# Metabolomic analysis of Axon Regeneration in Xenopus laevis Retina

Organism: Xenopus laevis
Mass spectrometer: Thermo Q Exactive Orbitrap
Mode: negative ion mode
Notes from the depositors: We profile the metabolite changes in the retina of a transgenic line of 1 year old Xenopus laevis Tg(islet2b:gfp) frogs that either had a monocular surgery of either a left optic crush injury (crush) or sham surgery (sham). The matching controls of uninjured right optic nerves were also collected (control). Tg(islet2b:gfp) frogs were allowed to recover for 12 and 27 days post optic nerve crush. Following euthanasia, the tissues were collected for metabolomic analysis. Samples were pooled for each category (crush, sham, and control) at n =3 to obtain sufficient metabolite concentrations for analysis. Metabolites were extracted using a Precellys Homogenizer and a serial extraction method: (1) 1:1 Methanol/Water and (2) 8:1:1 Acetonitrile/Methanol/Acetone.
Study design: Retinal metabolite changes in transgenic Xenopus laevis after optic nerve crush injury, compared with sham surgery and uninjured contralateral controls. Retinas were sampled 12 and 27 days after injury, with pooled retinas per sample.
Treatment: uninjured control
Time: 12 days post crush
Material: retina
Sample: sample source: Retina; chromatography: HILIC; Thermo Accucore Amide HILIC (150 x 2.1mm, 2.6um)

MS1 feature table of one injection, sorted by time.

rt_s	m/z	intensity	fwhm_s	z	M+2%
271	207.9307	5.5e3	14	-	-
271	87.7142	5.4e3	14	-	-
271	168.8747	4.2e3	16	-	-
273	197.8026	4.1e4	16	-	-
275	189.9309	2.8e4	6	-	-
275	211.0583	3.1e3	10	-	-
276	187.8604	7.0e4	8	-	-
276	135.9700	1.8e4	6	-	-
276	789.4111	3.2e3	30	-	-
276	219.8449	3.1e3	27	-	-
277	87.7157	3.8e3	24	-	-
279	138.8591	5.8e4	4	-	-
279	186.1031	4.3e4	4	-	-
279	157.8716	3.4e4	3	-	-
279	159.8686	1.3e4	4	-	-
279	258.8189	8.2e3	6	-	-
279	135.0190	5.1e3	6	-	-
279	181.8601	3.8e3	14	-	-
279	210.0709	3.6e3	15	-	-
279	164.8387	3.5e3	8	-	-
279	197.7910	3.3e3	15	-	-
280	107.9927	1.6e4	5	-	-
283	179.8411	2.1e4	4	-	-
283	279.8667	4.4e3	9	-	-
283	264.9346	4.3e3	14	-	-
284	467.7156	4.9e4	10	-	-
284	190.9279	4.2e4	8	-	-
284	223.8491	3.4e4	10	-	-
284	172.8671	3.0e4	9	-	-
284	465.7186	2.0e4	10	-	-
284	203.8439	1.7e4	10	-	-
284	163.8461	1.5e4	9	-	-
284	206.8397	8.2e3	9	-	-
284	208.8367	7.8e3	8	-	-
284	440.6849	7.1e3	9	-	-
284	261.8132	6.7e3	14	-	-
284	434.5794	5.1e3	18	-	-
284	197.8356	4.9e3	12	-	-
284	195.8190	3.9e3	13	-	-
284	223.0833	3.8e3	7	-	-
284	195.8398	3.7e3	12	-	-
284	222.8110	3.0e3	13	-	-
284	416.6477	2.9e3	9	-	-
285	159.8443	6.7e4	5	-	-
285	259.8163	6.2e4	9	-	-
285	199.7994	2.7e4	8	-	-
285	177.8441	2.5e4	7	-	-
285	179.8412	2.3e4	6	-	-
285	161.8490	1.8e4	9	-	-
285	164.9265	1.5e4	8	-	-
285	253.8268	1.3e4	9	-	-
285	258.8190	1.3e4	9	-	-
285	256.8219	1.1e4	9	-	-
285	211.8304	1.1e4	10	-	-
285	456.6737	1.0e4	12	-	-
285	267.8481	9.9e3	15	-	-
285	126.8799	9.9e3	7	-	-
285	432.5823	7.9e3	10	-	-
285	450.6829	7.1e3	8	-	-
285	297.8693	5.2e3	8	-	-
285	407.6606	5.0e3	9	-	-
285	165.8431	4.9e3	10	-	-
285	166.8340	4.6e3	10	-	-
285	197.8231	4.5e3	6	-	-
285	154.8976	4.5e3	14	-	-
285	495.7283	4.0e3	9	-	-
285	186.8830	4.0e3	13	-	-
285	140.9118	3.4e3	13	-	-
285	110.8978	3.3e3	18	-	-
285	222.8526	3.2e3	9	-	-
285	119.9459	3.2e3	26	-	-
285	188.9711	3.0e3	9	-	-
285	992.6470	2.9e3	7	-	-
288	197.8026	6.7e4	9	-	-
288	469.7126	5.9e4	9	-	-
288	197.8035	5.2e4	6	-	-
288	445.6754	4.7e4	9	-	-
288	471.7096	4.2e4	9	-	-
288	409.6561	3.7e4	12	-	-
288	189.9309	3.0e4	5	-	-
288	417.6442	2.8e4	10	-	-
288	199.8093	2.5e4	12	-	-
288	157.8715	1.9e4	5	-	-
288	454.6767	1.6e4	16	-	-
288	473.7067	1.5e4	9	-	-
288	452.6797	1.5e4	12	-	-
288	416.6085	1.4e4	8	-	-
288	447.6725	1.2e4	8	-	-
288	316.9480	1.1e4	12	-	-
288	435.6919	9.8e3	8	-	-
288	162.8415	9.5e3	17	-	-
288	172.0914	7.7e3	7	-	-
288	138.9199	7.4e3	15	-	-
288	148.0064	7.3e3	5	-	-
288	217.8597	5.8e3	8	-	-
288	108.9008	5.0e3	13	-	-
288	166.9235	4.8e3	17	-	-
288	221.8421	4.7e3	10	-	-
288	436.5764	4.6e3	12	-	-
288	141.8669	4.1e3	9	-	-
288	87.7131	4.0e3	8	-	-
288	260.8161	4.0e3	7	-	-
288	117.9999	3.9e3	7	-	-
288	475.7035	3.8e3	8	-	-
288	166.8357	2.9e3	10	-	-
289	418.6054	1.2e4	16	-	-
289	420.6026	8.5e3	9	-	-
289	105.9592	7.6e3	9	-	-
289	208.9341	4.6e3	30	-	-
289	127.8689	3.6e3	12	-	-
289	458.6708	3.2e3	26	-	-
290	92.9267	2.5e4	5	-	-
290	84.9499	2.1e4	4	-	-
290	265.8510	1.3e4	14	-	-
290	137.0081	1.0e4	9	-	-
290	104.9527	9.9e3	14	-	-
290	162.8418	9.8e3	14	-	-
290	164.8387	9.6e3	12	-	-
290	170.9435	7.2e3	8	-	-
290	116.0028	6.0e3	7	-	-
290	419.6412	5.4e3	18	-	-
290	150.9460	4.5e3	15	-	-
290	172.9405	4.1e3	8	-	-
290	197.8367	3.7e3	16	-	-
290	196.9464	2.9e3	16	-	-
295	422.5996	3.6e3	10	-	-
296	158.8458	6.1e4	3	-	-
296	82.9528	3.3e4	5	-	-
296	248.9604	1.8e4	6	-	-
296	94.9238	1.3e4	6	-	-
296	104.9527	7.6e3	4	-	-
296	113.9878	6.1e3	10	-	-
296	414.6116	4.3e3	15	-	-
298	160.8377	3.1e3	10	-	-
301	170.8700	3.2e4	4	-	-
301	180.8990	2.8e4	4	-	-
301	190.9279	2.7e4	3	-	-
301	180.9723	1.6e4	5	-	-
301	179.9020	1.3e4	4	-	-
301	182.8960	7.6e3	4	-	-
301	170.9434	6.2e3	4	-	-
301	158.9777	5.9e3	4	-	-
301	215.8681	5.4e3	6	-	-
302	244.0956	3.3e3	17	-	-
305	210.0613	2.0e4	7	-	-
307	102.9556	5.6e3	5	-	-
312	92.9267	1.7e4	8	-	-
313	132.8668	3.9e4	4	-	-
313	158.8458	3.2e4	9	-	-
314	82.9706	2.9e4	4	-	-
314	190.9279	2.5e4	5	-	-
314	102.9556	2.3e4	6	-	-
314	248.9604	1.6e4	4	-	-
314	159.8443	1.5e4	8	-	-
314	94.9238	1.1e4	8	-	-
314	169.8731	9.0e3	20	-	-
314	174.9553	8.9e3	7	-	-
314	316.9479	8.7e3	12	-	-
314	179.9020	7.4e3	5	-	-
314	104.9527	7.4e3	8	-	-
314	126.8799	5.8e3	5	-	-
314	152.8828	5.3e3	20	-	-
314	238.9315	5.1e3	5	-	-
314	264.9345	3.5e3	10	-	-
314	129.9747	3.2e3	25	-	-
314	164.8386	3.2e3	14	-	-
315	258.9159	4.8e3	8	-	-
315	164.9264	4.7e3	12	-	-
315	267.8481	3.5e3	17	-	-
315	196.9465	3.0e3	10	-	-
315	162.9116	3.0e3	26	-	-
316	162.8413	2.9e3	13	-	-
318	132.8668	4.1e4	8	-	-
318	82.9706	4.0e4	4	-	-
318	170.8700	3.6e4	4	-	-
318	180.8989	2.8e4	4	-	-
318	172.8671	2.6e4	9	-	-
318	193.8150	2.4e4	6	-	-
318	92.9267	2.4e4	4	-	-
318	189.9309	1.4e4	4	-	-
318	92.0058	1.3e4	4	-	-
318	105.0181	1.2e4	12	-	-
318	182.8960	9.1e3	4	-	-
318	265.8510	6.8e3	10	-	-
318	146.9376	6.7e3	10	-	-
318	204.9436	5.7e3	16	-	-
318	93.0067	5.6e3	13	-	-
318	160.8377	5.5e3	7	-	-
318	160.9144	5.5e3	3	-	-
318	158.9776	5.0e3	8	-	-
318	136.9088	5.0e3	10	-	-
318	128.8769	5.0e3	19	-	-
318	242.9434	3.9e3	14	-	-
318	181.8992	3.6e3	10	-	-
318	238.8581	3.6e3	21	-	-
318	240.8553	3.3e3	14	-	-
318	118.9296	3.2e3	14	-	-
318	256.8219	3.2e3	17	-	-
318	174.8642	3.0e3	18	-	-
319	134.8637	1.1e4	3	-	-
321	127.0002	5.4e3	10	-	-
321	194.9881	3.2e3	14	-	-
323	92.9268	1.7e4	4	-	-
323	94.9238	1.0e4	4	-	-
324	190.9279	2.4e4	8	-	-
324	132.8668	2.0e4	13	-	-
324	187.8604	8.6e3	13	-	-
324	150.8857	7.3e3	6	-	-
327	180.9723	4.5e4	6	-	-
327	102.9556	3.1e4	4	-	-
327	201.8015	1.7e4	4	-	-
327	104.9527	1.2e4	6	-	-
327	128.9585	1.2e4	5	-	-
327	248.8870	7.8e3	21	-	-
327	160.9146	5.6e3	13	-	-
327	194.9147	3.0e3	17	-	-
330	195.8104	5.6e4	4	-	-
333	82.9706	2.3e4	5	-	-
334	190.9279	1.3e4	4	-	-
334	230.8997	3.0e3	15	-	-
335	180.9724	3.6e4	5	-	-
335	170.9435	1.4e4	10	-	-
335	158.9902	6.8e3	13	-	-
335	172.9405	4.1e3	15	-	-
335	228.9026	4.0e3	17	-	-
335	162.9815	3.8e3	14	-	-
340	170.9435	1.2e4	7	-	-
340	316.9480	1.2e4	7	-	-
340	128.9585	6.0e3	6	-	-
340	306.9194	5.3e3	7	-	-
340	137.0081	5.1e3	7	-	-
341	238.9315	9.5e3	7	-	-
341	127.0002	6.2e3	6	-	-
341	228.9026	3.7e3	5	-	-
343	162.8382	1.8e4	4	-	-
343	105.0181	7.0e3	5	-	-
352	80.9736	3.6e4	5	-	-
352	119.0339	3.7e3	13	-	-
355	170.9435	1.6e4	13	-	-
355	306.9193	7.7e3	13	-	-
355	92.9268	5.7e3	10	-	-
355	296.8904	3.9e3	9	-	-
356	180.9724	6.6e4	8	1	-
356	174.9553	3.1e3	9	-	-
357	80.9736	4.1e4	6	-	-
357	102.9556	2.9e4	9	-	-
357	105.0181	1.6e4	10	-	-
357	92.0058	9.6e3	9	-	-
357	258.9160	5.9e3	12	-	-
357	172.9405	5.7e3	10	-	-
357	218.0932	4.0e3	12	-	-
357	93.0067	3.9e3	9	-	-
357	452.9231	3.7e3	14	-	-
357	326.9034	3.5e3	7	-	-
357	94.9238	3.4e3	9	-	-
359	160.8412	2.7e4	8	-	-
359	162.8382	2.2e4	10	-	-
359	190.9279	1.0e4	9	-	-
359	104.9527	8.9e3	8	-	-
359	132.8668	5.7e3	9	-	-
359	240.9286	5.5e3	14	-	-
359	172.8671	4.6e3	10	-	-
359	180.8989	4.5e3	12	-	-
359	374.9068	3.9e3	12	-	-
359	189.9310	3.7e3	9	-	-
359	196.9464	3.4e3	12	-	-
359	160.9146	3.4e3	8	-	-
359	194.9881	3.3e3	10	-	-
359	264.9346	3.2e3	6	-	-
360	248.9604	3.1e4	12	-	-
360	316.9480	1.5e4	12	1	-
360	238.9315	1.4e4	13	-	-
360	164.8353	7.8e3	10	-	-
360	170.8701	7.3e3	10	-	-
360	127.0002	7.2e3	7	-	-
360	384.9357	7.0e3	13	-	-
360	128.9585	6.9e3	7	-	-
360	330.9638	4.4e3	10	-	-
360	262.9763	3.4e3	9	-	-
367	80.9736	2.9e4	5	-	-
368	82.9706	1.0e4	4	-	-
369	137.0081	5.9e3	5	-	-
369	104.9526	5.3e3	7	-	-
371	80.9736	4.3e4	4	-	-
371	102.9556	2.7e4	8	-	-
371	105.0181	1.4e4	7	-	-
371	92.0058	1.1e4	7	-	-
371	92.9267	5.8e3	9	-	-
371	93.0067	4.6e3	12	-	-
371	94.9238	4.1e3	8	-	-
371	82.9528	3.9e3	9	-	-
372	218.0931	3.6e3	17	-	-
374	180.9724	5.8e4	14	1	-
374	160.8412	4.6e4	5	1	88
374	172.0872	2.8e4	16	1	-
374	190.9278	1.3e4	13	-	-
374	170.9434	1.3e4	12	-	-
374	238.9315	1.2e4	12	-	-
374	208.0642	1.1e4	15	-	-
374	127.0002	8.2e3	6	-	-
374	134.8638	7.9e3	5	-	-
374	306.9193	6.1e3	10	-	-
374	134.8650	4.8e3	12	-	-
374	189.9309	4.2e3	9	-	-
374	172.9405	4.2e3	12	-	-
374	129.9747	3.9e3	12	-	-
374	240.9286	3.5e3	7	-	-
374	374.9067	3.1e3	22	-	-
375	248.9604	3.1e4	10	1	-
375	316.9479	1.4e4	6	-	-
375	164.8353	1.4e4	6	-	-
375	132.8668	1.4e4	4	-	-
375	170.8700	1.0e4	10	-	-
375	128.9585	7.2e3	12	-	-
375	258.9159	6.7e3	7	-	-
375	172.8671	6.4e3	12	-	-
375	384.9357	5.8e3	7	-	-
375	228.9026	4.0e3	12	-	-
375	136.8621	3.7e3	5	-	-
375	262.9762	3.5e3	6	-	-
375	330.9638	3.5e3	5	-	-
375	326.9035	3.4e3	8	-	-
375	158.8458	3.3e3	8	-	-
375	204.9436	3.3e3	13	-	-
375	146.9376	3.2e3	5	-	-
375	194.9881	3.2e3	8	-	-
375	196.9465	3.1e3	6	-	-
375	174.9553	3.0e3	13	-	-
375	126.8799	2.9e3	5	-	-
385	160.8412	5.1e4	4	-	-
385	180.9724	4.5e4	5	-	-
385	190.9279	1.7e4	4	-	-
385	164.8353	1.6e4	4	-	-
385	102.9556	1.6e4	4	-	-
385	170.9435	1.2e4	4	-	-
385	170.8700	1.2e4	4	-	-
385	132.8668	1.0e4	4	-	-
385	172.8672	8.2e3	4	-	-
385	127.0002	7.0e3	4	-	-
385	180.8990	6.3e3	5	-	-
385	258.9160	6.2e3	4	-	-
385	128.9585	6.2e3	4	-	-
385	134.8650	5.5e3	4	-	-
385	137.0081	5.2e3	6	-	-
385	248.8870	5.0e3	5	-	-
385	189.9310	4.7e3	5	-	-
385	136.8621	4.0e3	5	-	-
385	158.9902	3.7e3	4	-	-
385	204.9436	3.4e3	4	-	-
385	146.9377	3.1e3	7	-	-
390	80.9736	3.9e4	4	-	-
390	102.9556	2.2e4	5	-	-
390	82.9706	1.4e4	4	-	-
390	105.0181	1.3e4	4	-	-
393	80.9736	4.2e4	5	-	-
393	162.8383	3.7e4	7	-	-
393	102.9556	2.6e4	4	-	-
393	82.9528	8.2e3	4	-	-
393	104.9527	8.1e3	10	-	-
393	92.9268	6.0e3	12	-	-
396	180.9724	4.8e4	10	-	-
396	164.8353	1.6e4	4	-	-
396	132.8668	1.2e4	4	-	-
396	136.8621	3.8e3	8	-	-
402	160.8412	4.8e4	4	-	-
402	162.8382	4.8e4	4	-	-
402	180.9724	3.6e4	4	-	-
402	102.9556	1.6e4	3	-	-
402	164.8353	1.5e4	6	-	-
402	172.8671	5.8e3	6	-	-
402	134.8650	4.6e3	6	-	-
402	174.9553	3.4e3	5	-	-
402	113.9878	3.3e3	18	-	-
402	129.9747	3.1e3	6	-	-
403	134.8638	5.8e3	6	-	-
403	210.0613	4.1e3	6	-	-
403	189.9310	3.5e3	6	-	-
409	160.8412	5.0e4	4	-	-
409	102.9556	2.0e4	4	-	-
409	164.8353	1.5e4	6	-	-
409	190.9278	1.2e4	14	-	-
409	170.8701	1.0e4	4	-	-
409	134.8638	8.1e3	4	-	-
409	104.9527	6.4e3	6	-	-
409	258.9160	5.3e3	5	-	-
409	306.9193	4.7e3	9	-	-
409	158.9902	3.1e3	6	-	-
414	162.8382	5.1e4	14	-	-
414	80.9736	5.0e4	4	-	-
414	102.9556	2.4e4	4	-	-
414	82.9706	1.6e4	4	-	-
414	92.0058	1.1e4	4	-	-
414	82.9528	8.7e3	7	-	-
414	92.9268	6.9e3	4	-	-
414	172.9405	4.6e3	5	-	-
414	93.0067	4.5e3	8	-	-
414	158.8459	4.4e3	12	-	-
414	84.9499	3.7e3	6	-	-
414	136.8621	3.5e3	16	-	-
417	174.9554	3.2e3	15	-	-
